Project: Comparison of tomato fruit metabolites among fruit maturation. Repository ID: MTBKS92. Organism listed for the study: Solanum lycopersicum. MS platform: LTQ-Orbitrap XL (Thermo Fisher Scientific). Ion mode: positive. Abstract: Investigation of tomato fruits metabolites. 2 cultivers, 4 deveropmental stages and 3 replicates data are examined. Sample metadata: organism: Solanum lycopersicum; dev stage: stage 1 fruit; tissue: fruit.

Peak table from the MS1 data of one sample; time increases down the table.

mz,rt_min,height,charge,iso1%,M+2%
169.046,0.73,3.1e5,-,-,-
102.034,0.73,3.1e5,-,-,-
337.969,0.73,3.0e5,-,-,-
261.031,0.73,2.9e5,-,-,-
102.970,0.73,2.8e5,-,-,-
258.998,0.73,2.8e5,-,-,-
145.017,0.73,2.7e5,-,-,-
218.984,0.73,2.6e5,-,-,-
130.040,0.73,2.6e5,-,-,-
245.018,0.73,2.5e5,-,-,-
244.021,0.73,2.5e5,-,-,-
309.974,0.73,2.4e5,-,-,-
122.537,0.73,2.4e5,-,-,-
160.181,0.73,2.2e5,-,-,-
151.035,0.75,2.4e7,1,6,15
128.019,0.75,3.6e6,1,3,15
130.965,0.75,6.4e5,-,-,-
129.020,0.75,5.1e5,-,-,-
199.167,0.75,2.5e5,-,-,-
147.113,0.77,4.8e6,-,-,-
130.086,0.77,2.1e6,-,-,-
156.077,0.77,1.1e6,-,-,-
129.139,0.77,3.1e5,-,-,-
203.223,0.79,7.6e5,-,-,-
102.055,0.81,8.4e5,1,6,-
174.896,0.81,8.2e5,-,-,-
273.136,0.81,2.5e5,-,-,-
222.988,0.83,6.3e6,1,6,13
256.982,0.83,4.5e6,-,-,-
208.973,0.83,1.9e6,-,-,-
147.076,0.83,1.5e6,-,-,-
209.957,0.83,1.2e6,-,-,-
164.074,0.83,9.9e5,1,5,-
130.050,0.83,9.2e5,-,-,-
189.160,0.83,8.7e5,1,7,-
210.971,0.83,3.0e5,-,-,-
194.033,0.83,2.7e5,-,-,-
185.032,0.86,7.3e6,1,5,8
167.022,0.86,3.0e6,-,-,-
175.119,0.86,2.2e6,1,4,-
296.066,0.86,1.0e6,-,-,-
171.017,0.86,8.6e5,-,-,-
142.027,0.86,7.3e5,-,-,-
168.006,0.86,6.4e5,-,-,-
219.027,0.88,2.1e7,1,7,7
104.072,0.88,9.9e5,-,-,-
105.110,0.88,7.1e5,-,-,-
203.053,0.88,2.9e5,-,-,-
104.075,0.88,2.6e5,-,-,-
130.050,0.89,7.8e6,-,-,-
446.187,0.89,6.4e5,-,-,-
282.087,0.89,3.3e5,-,-,-
199.168,0.89,2.5e5,-,-,-
104.071,0.91,3.7e7,1,7,1
147.076,0.91,2.4e7,-,-,-
381.079,0.91,1.3e7,1,14,6
139.058,0.91,1.7e6,-,-,-
116.071,0.91,1.0e6,-,-,-
258.110,0.91,6.2e5,-,-,-
161.092,0.91,5.1e5,-,-,-
266.123,0.91,3.6e5,-,-,-
476.161,0.91,3.5e5,-,-,-
286.092,0.91,3.0e5,-,-,-
134.081,0.91,2.4e5,-,-,-
308.091,0.94,5.9e6,1,13,4
130.086,0.94,1.7e6,1,7,-
106.050,0.94,7.8e5,-,-,-
325.113,0.94,6.9e5,1,17,-
179.049,0.94,6.0e5,-,-,-
189.123,0.94,5.8e5,-,-,-
256.082,0.94,5.8e5,-,-,-
573.106,0.94,4.7e5,1,22,-
124.039,0.94,4.0e5,-,-,-
361.053,0.94,3.5e5,-,-,-
112.051,0.94,3.3e5,-,-,-
175.108,0.94,3.1e5,-,-,-
170.081,0.94,2.9e5,-,-,-
298.150,0.94,2.7e5,-,-,-
348.070,0.94,2.7e5,-,-,-
244.093,0.94,2.6e5,-,-,-
154.086,0.94,2.5e5,-,-,-
137.060,0.94,2.2e5,-,-,-
230.990,0.96,2.6e7,1,6,7
165.055,0.96,3.9e6,1,11,-
148.060,0.96,3.0e6,1,6,61
120.066,0.96,2.0e6,1,5,-
193.034,0.96,1.3e6,-,-,-
175.024,0.96,1.0e6,1,9,-
163.060,0.96,8.7e5,1,8,-
145.050,0.96,8.1e5,-,-,-
133.032,0.96,5.8e5,-,-,-
127.039,0.96,5.0e5,-,-,-
423.017,0.96,4.4e5,-,-,-
215.016,0.96,4.0e5,-,-,-
147.076,0.98,2.5e7,1,6,1
118.086,0.98,1.8e7,1,8,-
130.050,0.98,1.6e7,1,5,1
182.081,0.98,1.6e7,1,10,-
165.055,0.98,5.3e6,1,8,-
134.045,0.98,2.5e6,1,5,-
